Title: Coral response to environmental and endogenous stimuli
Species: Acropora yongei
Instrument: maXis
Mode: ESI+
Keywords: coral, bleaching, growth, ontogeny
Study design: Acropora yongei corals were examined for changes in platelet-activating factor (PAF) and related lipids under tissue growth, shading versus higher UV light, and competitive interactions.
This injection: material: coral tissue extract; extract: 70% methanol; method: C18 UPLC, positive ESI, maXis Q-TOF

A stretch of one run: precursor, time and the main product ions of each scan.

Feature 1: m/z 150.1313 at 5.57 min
60-100%: 135.1052
25-60%: 120.0819	134.0983	136.1101
5-25%: 104.0067	106.0712	118.0662	150.1295
0-5%: 93.0570	107.0672	108.0807	117.0678	119.0698	121.0895

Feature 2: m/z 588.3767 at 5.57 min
60-100%: 184.0752
25-60%: 405.3022
5-25%: 104.1080	105.1130	242.0428	258.1103	331.2667	388.3732	399.3649	410.7842	418.0524	485.2785	503.2823	588.3744

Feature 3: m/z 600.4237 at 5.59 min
60-100%: 582.3968
25-60%: 104.1081
5-25%: 132.1038	137.0559	209.0844	289.8896	322.9128	337.1935	411.1267	422.8591	495.8861	498.2510	510.7447	584.4146

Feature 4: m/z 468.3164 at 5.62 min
60-100%: 184.0729
5-25%: 125.0034	199.1546	266.9611	307.1874	332.9965	343.8625	359.0692	371.9020	381.8932	388.8434	389.3655	392.9473	404.0670

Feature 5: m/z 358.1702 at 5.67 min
60-100%: 156.0360
25-60%: 138.0243	237.0641	277.1371
5-25%: 119.0135	131.0044	171.0806	180.0908	182.0243	214.0805	228.0638	281.9042	293.0561	311.0621

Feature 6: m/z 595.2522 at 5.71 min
60-100%: 293.0534
25-60%: 156.0149	159.0011	185.0128	275.0353	311.0681	312.0773	313.1476	331.1533
5-25%: 173.0907	199.0386	349.0851	493.8176	534.5142

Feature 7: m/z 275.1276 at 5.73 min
60-100%: 131.0014
25-60%: 194.9384	198.9593
5-25%: 98.9725	119.0873	134.0688	156.0379	158.0349	162.9333	170.9606	214.9188	234.9152	243.9064	245.1170

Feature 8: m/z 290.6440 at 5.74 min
60-100%: 184.0724	240.1008
25-60%: 124.9996	166.0632	180.9571
5-25%: 104.1074	105.0716	112.9920	165.0302	171.0323	182.0314	192.9584	205.0177	251.0908

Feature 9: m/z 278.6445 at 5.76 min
60-100%: 104.1110	184.0738	240.1014
25-60%: 112.9926	125.0017	136.9352	139.0326	162.9487	180.9590	181.0273	185.0743
5-25%: 98.9935	207.0493	220.0861

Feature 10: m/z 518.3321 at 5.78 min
60-100%: 184.0747
5-25%: 146.9844	185.0775	311.2563
0-5%: 95.0896	104.1113	121.1029	125.0001	183.1382	216.0894	312.2633	318.8565	388.9190	457.2307

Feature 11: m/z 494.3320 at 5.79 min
60-100%: 184.0744
5-25%: 105.0771	125.0021	147.0815	176.1103	185.0800	299.9000	357.8757	393.0588
0-5%: 151.1080	186.0860	193.1198	216.1303	455.3199

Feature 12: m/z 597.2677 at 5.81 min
60-100%: 315.1614
25-60%: 159.0015	233.0313	275.0463	293.0547	333.1860	551.2490
5-25%: 130.9990	237.0373	299.1726	311.0671	424.7928	471.9492	502.2214

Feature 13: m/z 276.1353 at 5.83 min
60-100%: 131.0027	156.0363
25-60%: 149.0138
5-25%: 93.0720	96.0127	112.9865	119.0876	121.1030	152.9513	158.9984	162.9408	191.0252	192.9426	208.9717

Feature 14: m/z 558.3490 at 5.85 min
60-100%: 499.2623	500.2641
25-60%: 455.2479
5-25%: 184.0784	292.8715	379.2367	382.1567	384.8576	399.2613	400.0516	463.7904	501.2526	501.2813	501.3239

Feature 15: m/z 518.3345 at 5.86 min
60-100%: 184.0732
25-60%: 104.1076
5-25%: 154.9488	159.9947	186.0792	228.9794	267.1913	298.9205	327.1836	363.3841	445.1671	457.2318	458.2397	464.2062

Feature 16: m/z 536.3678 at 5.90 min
60-100%: 104.1081	132.1038
25-60%: 178.1097
5-25%: 105.1222	121.0652	133.1083	135.0546	185.0763	249.0806	374.2347	430.8224	467.6906	476.2642	534.2888

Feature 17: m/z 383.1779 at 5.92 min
60-100%: 302.1448	367.1910
25-60%: 130.9986	147.0325	156.0386	191.0299	210.0488	221.1217	228.0550	237.0658	293.0521	343.1311
5-25%: 219.0147	219.0512

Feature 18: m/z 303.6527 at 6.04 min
60-100%: 184.0742
25-60%: 240.1008
5-25%: 104.1082	112.9897	119.0850	125.0013	131.0051	162.9461	166.0642	180.9557	181.0283	198.9705	210.9697	265.1095

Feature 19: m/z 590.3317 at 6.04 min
60-100%: 146.9818	531.2463
25-60%: 385.2739	407.2578
5-25%: 184.0739	240.0983	289.2126	386.2786	405.2965	406.3083	408.2598	409.2642	532.2526	533.2581

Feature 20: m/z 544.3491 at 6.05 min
60-100%: 184.0748
5-25%: 104.1106	185.0753	385.0973	407.2382	421.0362	427.3731	428.8473	442.4886	470.2650	483.2448	483.2883	505.2218	507.4806

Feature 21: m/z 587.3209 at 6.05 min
60-100%: 146.9810	184.0761	531.2518
25-60%: 407.2607	454.8056	503.2706	532.2599
5-25%: 253.1084	269.0988	288.9013	293.2133	460.8054	463.9337	506.8173

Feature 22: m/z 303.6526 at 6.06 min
60-100%: 212.2382
25-60%: 95.0854	104.1096	125.0000	131.0013	180.9588	184.0729	213.2445	222.0159	228.9749	240.0994	268.8928	295.1454
5-25%: 191.9429

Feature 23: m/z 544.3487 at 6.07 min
60-100%: 184.0722
5-25%: 104.1066	105.1177	124.9975	125.0145	175.1419	270.9297	367.8182	371.9788	386.4688	404.9836	410.9005	454.8262	478.8440

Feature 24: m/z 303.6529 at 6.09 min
60-100%: 104.1085	184.0733
25-60%: 112.9917	131.0896	158.0402	162.9459	180.9585	192.9583	210.9686	212.2403	240.1002
5-25%: 136.9345	181.0282	185.0788

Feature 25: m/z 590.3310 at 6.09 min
60-100%: 104.1080	531.2480
25-60%: 532.2513
5-25%: 105.1123	146.9830	184.0719	208.0018	385.2675	386.2779	487.2124	523.2163	533.2519	551.3433	568.3637

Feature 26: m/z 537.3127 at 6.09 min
60-100%: 132.1021
25-60%: 117.0720	155.0274	157.0535	161.9571	178.1055	203.1643	259.0764	368.1925	390.3244	426.8421	444.8440	477.2864	535.2932

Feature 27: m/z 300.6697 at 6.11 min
60-100%: 104.1072	132.1039	234.1341
25-60%: 112.9868	129.0723	156.9837	177.0620	184.0834	194.9157	221.9173	229.0504	235.1499	238.0925	254.9447

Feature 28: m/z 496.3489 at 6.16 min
60-100%: 184.0730
5-25%: 97.1005	104.1139	143.0016	164.7981	349.1743	366.9020	369.1890	378.3964	392.2367	426.8617	429.3488	450.8656	494.3925

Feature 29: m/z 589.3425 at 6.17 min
60-100%: 533.2693
25-60%: 387.2901
5-25%: 146.9778	147.0084	239.1649	418.9181	429.1674	447.7565	519.3273	532.1517	533.1668	552.2770	552.3301	582.8121

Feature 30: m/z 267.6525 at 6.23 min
60-100%: 184.0743
25-60%: 112.9937	152.9524	162.9432
5-25%: 98.9826	104.1076	118.9243	139.0312	166.0650	180.9583	192.9566	208.9398	209.0031	226.0116

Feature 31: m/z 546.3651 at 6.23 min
60-100%: 184.0737
5-25%: 104.1118	118.0815	127.0338	135.0012	163.1440	226.1792	412.0215	412.8703	425.3289	458.3289	461.7993	502.8086	529.3406

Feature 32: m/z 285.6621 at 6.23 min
60-100%: 184.0759
25-60%: 104.1082	131.0032	150.0375	169.1076	210.9679	213.9957	242.9379	244.9304	261.1458	266.8822	271.8994	281.9179	282.9504

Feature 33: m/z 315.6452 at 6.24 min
60-100%: 112.0217	158.0426	166.0624	180.9167	184.0771	214.9161	230.8906	232.9282	237.9474	260.9303
25-60%: 224.9090	231.9563	257.8853	297.8615

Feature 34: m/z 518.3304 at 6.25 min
60-100%: 459.2480
25-60%: 104.1082
5-25%: 106.1156	146.9816	313.2731	428.1498	460.2551	479.3311
0-5%: 269.9606	294.8880	364.0373	366.8640	478.3513	479.0392

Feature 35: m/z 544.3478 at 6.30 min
60-100%: 146.9814
25-60%: 184.0749	339.2872	340.2959	485.2683	486.2555
5-25%: 104.1075	109.0985	111.0801	282.8701	374.0686	384.8535	387.1503	475.2000

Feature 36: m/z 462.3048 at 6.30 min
60-100%: 419.2540
25-60%: 420.2590
5-25%: 104.1057	120.9675	136.9319	268.1191	301.2404	306.0574	317.3178	339.2925	340.2923	387.1682	401.2515	418.2213

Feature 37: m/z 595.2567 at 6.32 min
60-100%: 282.9783
25-60%: 104.1100	183.0084	208.0036	228.9568	237.0983	264.9643	283.9966	357.0080	357.1446	369.2330	375.0331	488.1471	577.2267

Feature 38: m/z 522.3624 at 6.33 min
60-100%: 184.0736
5-25%: 104.1082	157.0982	185.0762	217.0288	305.1049	339.2903	415.1862	415.8164	417.2949	433.1961	457.1038	495.2742	496.2668

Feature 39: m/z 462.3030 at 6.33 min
60-100%: 176.9935	417.2392
25-60%: 120.9692	337.2772	418.2338	419.2536
5-25%: 159.1152	225.0677	284.1576	317.9322	340.8685	399.2297	412.8956	417.3397

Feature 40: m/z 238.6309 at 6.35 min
60-100%: 118.9208	136.9310
25-60%: 154.9433
5-25%: 102.9265	115.0414	120.9400	138.9375	172.9532	174.9480	176.9648	187.0862	192.9621	193.9627	210.9689

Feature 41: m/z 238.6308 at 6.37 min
60-100%: 118.9212	136.9320
25-60%: 176.9645
5-25%: 102.9273	125.0967	140.9363	149.1032	154.9436	166.9564	172.9543	176.9610	190.9605	192.9568	194.9798

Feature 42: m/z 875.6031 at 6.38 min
60-100%: 438.2976
25-60%: 439.3033
5-25%: 285.2992	364.2784	389.3125	390.3143	417.2297	420.2848	440.3134	525.2378
0-5%: 142.0276	266.2832	284.2776	441.2534

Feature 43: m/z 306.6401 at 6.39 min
60-100%: 136.9323
25-60%: 192.9585
5-25%: 91.0582	118.9222	126.0982	154.9435	172.9557	184.0706	195.9687	210.9686	213.9778	223.9677	228.9792	240.0991

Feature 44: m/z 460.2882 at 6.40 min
60-100%: 176.9947	417.2372
25-60%: 120.9681	194.9976	337.2776	418.2378
5-25%: 254.1157	327.8701	347.2139	367.0740	374.3582	387.8391	399.2193	407.8842

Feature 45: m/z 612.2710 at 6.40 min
60-100%: 507.2213	508.2169	525.2248
25-60%: 104.1080	371.2292	526.2319
5-25%: 136.9322	280.9427	427.2602	451.1857	492.7660	525.3337	527.2302	535.3018

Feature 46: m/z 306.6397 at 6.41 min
60-100%: 125.0016	136.9333	181.0301	184.0730	192.9576
25-60%: 95.0855	104.1072	112.9888	162.9460	172.9521	210.9700	235.1017	240.0981	267.1204

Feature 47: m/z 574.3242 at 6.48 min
60-100%: 184.0742	389.3059
25-60%: 173.0222	390.3064
5-25%: 104.1071	106.0483	119.0886	131.0894	155.0115	203.1815	217.1980	315.2744	316.2715	402.3009

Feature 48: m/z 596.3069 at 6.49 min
60-100%: 509.2634
25-60%: 208.0006	411.2921
5-25%: 104.1305	137.1328	189.9842	195.0009	282.0404	389.2979	429.2932	491.2578	492.2495	510.2622	535.2846

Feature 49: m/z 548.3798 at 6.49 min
60-100%: 184.0735
5-25%: 125.0013	185.0728	366.3010	425.0474	433.9520	441.2176	443.2129	443.3265	458.8165	459.3139	459.4988	469.8031	490.8205

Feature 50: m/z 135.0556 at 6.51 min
60-100%: 120.0817
25-60%: 121.0916
5-25%: 116.9287	118.0686	119.0611	120.9392	124.9653

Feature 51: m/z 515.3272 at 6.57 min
60-100%: 132.0966	204.9890	217.1340	276.0436	278.1838	316.8538	335.7907	345.1657	424.8163	425.3416	432.8734
25-60%: 134.9990	430.8552	439.7992

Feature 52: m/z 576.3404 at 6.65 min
60-100%: 184.0741
25-60%: 391.3203
5-25%: 104.1123	124.9997	151.1049	161.9594	173.1222	175.1496	185.0801	294.8608	364.8581	371.1804	392.3145	461.1375

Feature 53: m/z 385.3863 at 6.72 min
60-100%: 324.3253
25-60%: 325.3266
5-25%: 109.0633	145.9101	208.9170	238.2209	250.9024	267.2593	313.9099	324.2222	331.2187	333.1702	352.8705	383.2588

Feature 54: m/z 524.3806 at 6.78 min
60-100%: 184.0743
25-60%: 104.1080
5-25%: 166.0653	185.0771	341.3045	506.3602
0-5%: 168.0047	249.1153	258.1076	342.2979	358.8690	392.3159	465.4899	507.3710

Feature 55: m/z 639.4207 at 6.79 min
60-100%: 188.1048	262.9214	274.1097	278.1476	399.8134	418.8940	422.2407	430.8392	464.3656	472.8180	562.7469	575.2606	600.9103	623.0376

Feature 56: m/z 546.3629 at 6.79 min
60-100%: 487.2820
25-60%: 488.2823
5-25%: 104.1092	105.1053	146.9825	161.9974	184.0760	267.2698	282.0312	341.2865	341.3145	443.2482	461.2651	462.2720

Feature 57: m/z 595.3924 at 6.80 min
60-100%: 104.1100	122.0659	123.1147	214.0863	229.9636	232.1205	329.2408	372.8694	378.8227	384.2338	391.3114	413.0693	452.9263	464.8675

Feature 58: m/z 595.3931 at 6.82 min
60-100%: 104.1098	107.9623	177.1143	184.0811	260.1402	295.1680	311.1758	317.1300	317.2151	320.8872	389.2898	397.7897	474.3416	517.3669

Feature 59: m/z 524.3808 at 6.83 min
60-100%: 184.0738
25-60%: 104.1084
5-25%: 124.9944	173.0182	185.0763	258.1056	341.3050	342.3146
0-5%: 98.9884	191.0670	315.0502	355.3002	405.9171	455.9810

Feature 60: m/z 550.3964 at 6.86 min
60-100%: 184.0734
5-25%: 124.9964	185.0739	186.0738	270.3233	282.0273	293.2802	323.1979	350.8755	420.2956	445.3673	446.8554	462.2700	479.8274
